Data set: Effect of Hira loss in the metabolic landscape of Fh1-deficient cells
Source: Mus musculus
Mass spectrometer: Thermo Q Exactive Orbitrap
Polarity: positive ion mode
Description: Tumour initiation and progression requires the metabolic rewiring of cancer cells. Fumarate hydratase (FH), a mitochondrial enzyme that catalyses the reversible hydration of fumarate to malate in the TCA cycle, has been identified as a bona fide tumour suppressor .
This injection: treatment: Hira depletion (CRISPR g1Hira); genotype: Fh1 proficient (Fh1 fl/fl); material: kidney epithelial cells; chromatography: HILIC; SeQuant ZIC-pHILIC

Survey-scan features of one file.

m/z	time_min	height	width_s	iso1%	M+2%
346.144	2.64	1.9e6	5	-	-
196.077	2.64	1.8e6	6	-	-
124.076	2.64	1.8e6	7	-	-
274.055	2.64	9.4e5	6	-	-
195.081	2.64	4.6e5	6	-	-
124.039	2.64	4.3e5	5	-	-
266.138	2.64	3.7e5	6	-	-
203.103	2.66	5.4e5	9	-	-
381.168	2.66	5.2e5	6	-	-
318.279	2.66	3.6e5	9	-	-
156.102	2.70	3.1e5	8	-	-
382.200	2.71	6.7e5	38	-	-
315.158	2.73	1.5e6	35	14	-
656.251	2.73	5.9e5	26	20	-
212.081	2.73	5.3e5	33	-	-
323.174	2.73	4.2e5	19	-	-
446.167	2.73	4.0e5	19	-	-
374.062	2.75	7.3e5	40	-	-
309.326	2.75	4.6e5	27	-	-
98.983	2.75	4.4e5	30	-	-
212.112	2.75	3.7e5	31	-	-
146.165	2.77	1.8e6	22	10	-
377.145	2.77	5.4e5	11	27	-
424.186	2.77	5.2e5	17	-	-
212.078	2.77	3.2e5	34	-	-
151.061	2.79	6.4e5	7	-	-
157.170	2.79	6.2e5	49	-	-
219.097	2.79	6.1e5	36	-	-
283.103	2.79	5.1e5	8	-	-
136.112	2.81	1.2e6	21	-	-
346.031	2.81	4.2e5	45	-	-
156.077	2.81	2.4e5	37	-	-
168.069	2.83	4.9e5	12	-	-
136.087	2.83	4.5e5	21	-	-
247.144	2.83	3.1e5	8	-	-
405.199	2.87	8.1e5	30	-	-
172.060	2.87	3.1e5	26	-	-
258.074	2.87	3.1e5	9	-	-
211.069	2.87	2.7e5	26	-	-
191.048	2.89	2.5e6	10	8	-
202.107	2.89	2.1e6	9	10	-
453.187	2.89	2.1e6	9	23	-
461.210	2.89	6.5e5	6	-	-
221.115	2.89	5.7e5	9	-	-
332.005	2.89	4.8e5	55	-	-
98.984	2.89	4.2e5	15	-	-
323.182	2.89	3.6e5	7	-	-
385.196	2.89	2.7e5	13	-	-
184.097	2.91	8.5e5	10	-	-
324.091	2.91	6.9e5	9	-	-
246.114	2.91	5.3e5	8	-	-
265.175	2.91	4.3e5	9	-	-
88.022	2.91	3.3e5	10	-	-
130.159	2.91	2.5e5	20	-	-
305.124	2.95	3.2e5	10	-	-
212.084	2.97	1.3e6	29	-	-
231.133	2.97	3.7e5	45	-	-
175.108	2.97	3.3e5	13	-	-
257.113	2.97	3.0e5	10	-	-
486.280	2.97	3.0e5	34	-	-
255.144	2.97	2.7e5	13	-	-
114.066	2.99	2.3e6	5	-	-
268.104	2.99	1.4e6	9	-	-
251.077	2.99	1.2e6	8	-	-
137.046	2.99	5.7e5	8	-	-
479.191	2.99	3.6e5	10	-	-
90.055	3.01	4.8e5	14	-	-
132.065	3.03	7.3e5	8	-	-
162.112	3.03	4.3e5	12	-	-
164.092	3.03	3.8e5	16	-	-
182.056	3.03	2.6e5	8	-	-
258.108	3.04	7.5e5	9	-	-
112.050	3.04	6.7e5	9	-	-
86.060	3.06	1.3e6	9	-	-
409.174	3.08	1.7e6	9	19	-
138.066	3.08	6.7e5	16	-	-
180.077	3.08	5.3e5	10	-	-
197.128	3.08	3.5e5	15	-	-
199.084	3.08	2.7e5	10	-	-
320.294	3.12	3.1e5	29	-	-
281.295	3.14	6.8e5	29	20	-
176.092	3.14	5.2e5	13	-	-
200.091	3.14	2.6e5	13	-	-
88.076	3.16	2.7e6	23	-	-
90.091	3.16	2.5e6	52	-	-
215.139	3.16	2.2e6	7	8	-
86.060	3.16	2.2e6	7	-	-
189.087	3.16	2.0e6	45	8	-
114.055	3.16	1.9e6	36	-	-
100.112	3.16	8.3e5	51	-	-
126.066	3.16	8.2e5	10	-	-
158.081	3.16	7.8e5	15	-	-
160.097	3.16	7.6e5	55	-	-
171.149	3.16	7.1e5	122	-	-
111.055	3.16	6.3e5	8	-	-
129.066	3.16	6.3e5	44	-	-
205.126	3.16	5.9e5	36	-	-
126.055	3.16	5.7e5	45	-	-
144.065	3.16	5.6e5	21	-	-
128.071	3.16	5.5e5	40	-	-
141.113	3.16	5.3e5	27	-	-
246.144	3.16	4.8e5	14	-	-
190.117	3.16	4.3e5	37	-	-
99.055	3.16	4.3e5	34	-	-
89.071	3.16	4.2e5	9	-	-
242.113	3.16	4.1e5	8	-	-
198.124	3.16	3.7e5	22	-	-
205.118	3.16	3.7e5	10	-	-
96.044	3.16	3.7e5	5	-	-
187.127	3.16	3.5e5	41	-	-
138.055	3.16	3.3e5	8	-	-
126.074	3.16	2.9e5	17	-	-
155.081	3.16	2.7e5	7	-	-
200.173	3.16	2.6e5	8	-	-
230.248	3.18	8.7e5	12	15	-
111.117	3.18	5.7e5	46	-	-
98.984	3.18	4.9e5	12	-	-
84.044	3.18	3.9e5	8	-	-
261.159	3.18	3.4e5	49	-	-
272.125	3.18	3.2e5	34	-	-
178.123	3.18	2.9e5	49	-	-
228.195	3.18	2.6e5	10	-	-
237.169	3.18	2.5e5	16	-	-
241.154	3.20	1.8e6	50	15	-
114.061	3.22	1.4e6	10	-	-
442.064	3.24	4.1e5	9	-	-
302.305	3.26	1.1e6	20	22	-
496.276	3.26	8.7e5	10	23	-
307.143	3.26	5.5e5	12	-	-
86.071	3.26	4.4e5	9	-	-
135.101	3.26	2.8e5	16	-	-
81.045	3.28	1.0e6	48	-	-
136.048	3.28	6.0e5	10	-	-
84.064	3.28	5.6e5	80	-	-
440.066	3.28	4.8e5	9	-	-
155.093	3.28	4.5e5	8	-	-
352.197	3.28	2.9e5	5	-	-
284.171	3.28	2.7e5	9	-	-
504.342	3.28	2.4e5	8	-	-
158.118	3.30	1.4e6	12	-	-
229.154	3.30	9.0e5	13	19	-
366.151	3.30	3.6e5	7	-	-
279.132	3.30	2.6e5	8	-	-
300.289	3.32	1.8e6	21	23	-
166.073	3.33	2.0e6	7	10	-
188.958	3.33	4.9e5	44	-	-
146.117	3.33	4.4e5	15	-	-
103.054	3.35	1.6e6	5	-	-
137.046	3.35	7.2e5	10	-	-
190.957	3.35	4.4e5	22	-	-
289.139	3.35	3.2e5	5	-	-
189.073	3.37	3.3e5	7	-	-
421.199	3.39	3.9e5	9	-	-
170.092	3.39	2.6e5	5	-	-
120.076	3.41	1.9e6	6	-	-
212.103	3.41	1.1e6	52	-	-
227.139	3.41	4.5e5	13	-	-
410.183	3.41	3.5e5	8	-	-
760.581	3.41	3.3e5	15	-	-
550.301	3.41	2.7e5	7	-	-
548.296	3.43	2.8e6	15	-	-
120.077	3.43	1.3e6	5	-	-
212.081	3.43	6.6e5	15	-	-
212.105	3.45	1.6e6	71	-	-
237.086	3.45	1.1e6	8	-	-
91.054	3.45	1.0e6	6	-	-
492.086	3.45	9.5e5	14	-	-
77.038	3.45	9.3e5	7	-	-
294.154	3.45	8.9e5	10	-	-
226.082	3.45	6.6e5	8	-	-
332.169	3.45	5.6e5	8	-	-
393.201	3.45	4.4e5	6	-	-
250.051	3.47	2.2e6	16	-	-
148.075	3.47	9.9e5	8	-	-
404.217	3.47	9.1e5	15	22	-
331.164	3.47	7.4e5	7	-	-
422.184	3.47	7.3e5	18	-	-
161.107	3.47	5.4e5	8	-	-
556.361	3.47	5.3e5	7	-	-
107.049	3.49	2.2e6	10	-	-
212.085	3.49	1.7e6	43	-	-
121.078	3.49	1.6e6	9	-	-
210.050	3.49	7.8e5	8	-	-
252.125	3.49	5.7e5	13	-	-
253.263	3.49	4.4e5	27	-	-
339.621	3.49	4.3e5	14	-	-
553.275	3.49	3.0e5	10	-	-
193.095	3.51	9.3e5	10	-	-
494.083	3.51	8.2e5	14	-	-
270.148	3.51	6.3e5	9	-	-
121.065	3.51	4.8e5	9	-	-
549.299	3.53	1.0e6	14	-	-
119.073	3.53	5.6e5	7	-	-
79.054	3.53	4.8e5	3	-	-
166.102	3.53	4.6e5	13	-	-
203.102	3.55	2.9e6	12	-	-
446.218	3.55	1.9e6	7	17	-
194.117	3.55	1.2e6	191	-	-
280.144	3.55	8.2e5	7	-	-
384.220	3.55	6.2e5	5	-	-
405.200	3.55	6.0e5	24	-	-
186.076	3.55	5.7e5	12	-	-
445.222	3.55	5.1e5	5	-	-
402.140	3.55	5.0e5	5	-	-
478.254	3.55	3.7e5	9	40	-
323.174	3.55	3.5e5	22	-	-
436.197	3.55	3.3e5	12	-	-
379.169	3.55	2.4e5	6	-	-
298.166	3.57	1.5e6	7	-	-
396.168	3.57	7.9e5	20	-	-
254.140	3.57	6.1e5	7	-	-
236.072	3.57	5.6e5	8	-	-
412.234	3.57	5.1e5	8	-	-
336.147	3.57	4.4e5	38	-	-
237.114	3.57	4.3e5	9	-	-
732.552	3.57	3.7e5	21	-	-
125.107	3.57	3.7e5	20	-	-
355.157	3.57	3.6e5	7	-	-
235.154	3.57	3.0e5	7	-	-
356.154	3.58	9.5e5	13	-	-
656.251	3.58	5.8e5	9	29	-
297.170	3.58	3.8e5	8	-	-
215.102	3.58	3.6e5	23	-	-
139.098	3.58	3.6e5	10	-	-
101.060	3.58	3.3e5	13	-	-
326.197	3.58	3.1e5	6	-	-
212.085	3.60	1.7e6	38	-	-
193.133	3.60	4.8e5	25	-	-
275.103	3.60	3.8e5	6	-	-
298.114	3.60	3.5e5	20	-	-
212.116	3.60	2.6e5	25	-	-
111.117	3.62	4.3e5	21	-	-
99.055	3.62	3.2e5	17	-	-
201.087	3.62	2.6e5	8	-	-
96.064	3.62	2.5e5	17	-	-
239.149	3.62	2.4e5	8	-	-
111.055	3.64	6.4e5	24	-	-
285.181	3.64	2.7e5	14	-	-
167.101	3.66	5.4e5	23	-	-
136.062	3.66	3.7e5	15	-	-
178.107	3.66	3.5e5	12	-	-
374.062	3.66	2.7e5	14	-	-
144.065	3.66	2.4e5	24	-	-
298.096	3.68	8.1e5	28	-	-
262.165	3.68	7.5e5	17	-	-
428.275	3.68	7.2e5	19	30	-
302.124	3.68	3.4e5	10	-	-
331.201	3.68	2.6e5	16	-	-
118.082	3.68	2.5e5	13	-	-
315.158	3.70	9.2e5	15	-	-
158.081	3.70	6.9e5	20	-	-
212.109	3.70	6.8e5	43	-	-
98.983	3.70	4.7e5	14	-	-
190.957	3.70	4.5e5	19	-	-
276.195	3.70	4.3e5	24	-	-
156.138	3.70	2.9e5	21	-	-
372.065	3.70	2.8e5	10	-	-
183.078	3.70	2.6e5	23	-	-
168.113	3.70	2.6e5	13	-	-
229.154	3.70	2.5e5	10	-	-
180.102	3.70	2.4e5	17	-	-
212.086	3.72	1.5e6	19	-	-
268.140	3.72	1.4e6	10	-	-
537.165	3.72	4.7e5	25	-	-
212.078	3.72	4.5e5	13	-	-
414.259	3.72	4.0e5	13	-	-
231.134	3.72	3.6e5	25	-	-
202.217	3.72	3.6e5	14	-	-
196.080	3.72	3.4e5	21	-	-
261.159	3.72	3.1e5	20	-	-
232.118	3.72	3.0e5	17	-	-
172.097	3.72	3.0e5	17	-	-
245.149	3.72	2.5e5	20	-	-
486.280	3.72	2.4e5	12	-	-
159.028	3.74	6.3e5	8	-	-
190.097	3.74	3.5e5	25	-	-
217.107	3.74	3.3e5	13	-	-
144.102	3.76	1.2e6	15	-	-
332.999	3.76	4.5e5	17	-	-
288.144	3.76	4.2e5	23	-	-
226.107	3.76	4.0e5	15	-	-
102.091	3.76	3.2e5	16	-	-
88.112	3.76	2.7e5	22	-	-
210.113	3.76	2.7e5	10	-	-
136.087	3.76	2.5e5	33	-	-
88.076	3.78	1.6e6	31	-	-
212.105	3.78	1.4e6	23	-	-
118.090	3.78	2.9e5	15	-	-
159.113	3.78	2.9e5	8	-	-
165.102	3.78	2.8e5	7	-	-
178.122	3.78	2.6e5	6	-	-
244.133	3.80	2.4e5	10	-	-
132.096	3.82	1.7e6	9	-	-
228.098	3.82	1.5e6	14	12	-
150.058	3.82	1.3e6	8	-	-
98.984	3.82	3.9e5	16	-	-
201.123	3.82	3.4e5	19	-	-
128.071	3.82	3.2e5	9	-	-
210.079	3.82	2.6e5	8	-	-
76.076	3.84	1.2e6	12	-	-
179.048	3.84	5.3e5	23	-	-
135.101	3.84	2.4e5	8	-	-
439.185	3.85	7.9e5	14	28	-
161.092	3.85	7.7e5	15	-	-
455.188	3.85	3.4e5	7	-	-
129.102	3.87	1.2e6	12	-	-
193.155	3.87	5.4e5	9	-	-
318.300	3.89	6.7e5	21	-	-
220.182	3.89	2.4e5	6	-	-
164.092	3.91	3.1e5	9	-	-
133.099	3.95	2.4e6	8	6	-
97.040	3.95	6.0e5	25	-	-
193.095	3.95	5.1e5	14	-	-
81.017	3.95	2.5e5	14	-	-
241.079	3.97	9.5e5	17	-	-
339.620	3.97	4.9e5	13	-	-
75.031	3.97	3.1e5	7	-	-
221.138	3.97	2.7e5	32	-	-
132.112	4.01	8.7e5	15	-	-
316.284	4.01	3.4e5	6	-	-
106.086	4.01	2.7e5	16	-	-
127.123	4.03	2.6e5	7	-	-
118.082	4.05	6.1e5	27	-	-
350.192	4.05	3.7e5	14	-	-
334.222	4.05	3.0e5	10	-	-
229.126	4.05	2.4e5	23	-	-
187.108	4.07	2.9e6	36	10	-
219.097	4.07	2.9e6	20	11	-
171.076	4.07	2.0e6	15	13	-
84.044	4.07	8.6e5	12	-	-
261.144	4.07	3.6e5	21	-	-
212.078	4.07	3.3e5	16	-	-
118.082	4.09	9.2e5	5	-	-
190.117	4.09	3.2e5	15	-	-
332.185	4.09	2.9e5	7	-	-
261.160	4.09	2.5e5	7	-	-
209.092	4.10	1.7e6	13	7	-
370.233	4.10	1.4e6	50	-	-
145.049	4.10	9.3e5	12	-	-
244.118	4.10	3.4e5	10	-	-
120.102	4.10	2.9e5	8	-	-
192.066	4.10	2.6e5	8	-	-
318.170	4.10	2.5e5	12	-	-
116.071	4.12	1.6e6	13	-	-
191.102	4.12	5.6e5	20	-	-
262.143	4.12	4.8e5	13	-	-
81.045	4.14	9.0e5	129	-	-
98.983	4.14	3.9e5	10	-	-
127.086	4.14	3.3e5	13	-	-
144.065	4.14	3.2e5	12	-	-
174.992	4.14	2.7e5	9	-	-
88.076	4.16	1.4e6	31	-	-
148.060	4.16	6.3e5	14	-	-
336.180	4.16	6.1e5	14	-	-
193.133	4.16	4.5e5	13	-	-
373.163	4.16	4.5e5	10	-	-
353.207	4.16	4.0e5	15	-	-
202.119	4.16	3.9e5	10	-	-
195.122	4.16	3.4e5	8	-	-
371.236	4.16	3.3e5	28	-	-
185.092	4.16	2.9e5	15	-	-
428.275	4.16	2.6e5	13	-	-
118.082	4.18	2.4e6	7	-	-
460.099	4.18	9.4e5	50	-	-
217.118	4.18	9.1e5	13	-	-
276.195	4.18	3.8e5	14	-	-
392.191	4.18	3.1e5	13	-	-
758.567	4.18	2.5e5	24	-	-
484.301	4.18	2.4e5	8	-	-
458.102	4.20	8.7e5	50	-	-
151.062	4.22	1.1e6	9	-	-
86.093	4.22	4.8e5	6	-	-
130.086	4.24	2.8e6	16	-	-
338.160	4.24	3.0e5	15	-	-
535.301	4.24	2.8e5	21	-	-
388.196	4.24	2.7e5	3	-	-
128.070	4.26	3.1e5	7	-	-
118.090	4.28	2.7e6	16	-	-
343.189	4.28	2.6e6	45	17	-
118.082	4.28	2.4e6	14	-	-
119.083	4.28	1.6e6	15	-	-
371.217	4.30	8.4e5	44	-	-
80.049	4.30	6.4e5	18	-	-
288.191	4.30	6.0e5	17	-	-
115.075	4.30	4.6e5	14	-	-
82.065	4.30	4.1e5	8	-	-
118.092	4.32	1.9e6	12	-	-
211.069	4.32	1.5e6	16	-	-
320.181	4.32	8.5e5	16	-	-
118.093	4.32	7.0e5	14	-	-
132.115	4.32	4.8e5	9	-	-
446.167	4.32	4.3e5	6	-	-
359.217	4.32	3.8e5	10	-	-
176.139	4.34	9.7e5	20	-	-
505.221	4.34	8.9e5	35	-	-
193.095	4.34	6.7e5	9	-	-
132.120	4.34	3.8e5	6	-	-
112.051	4.34	3.8e5	10	-	-
87.093	4.34	3.7e5	14	-	-
132.088	4.34	3.6e5	14	-	-
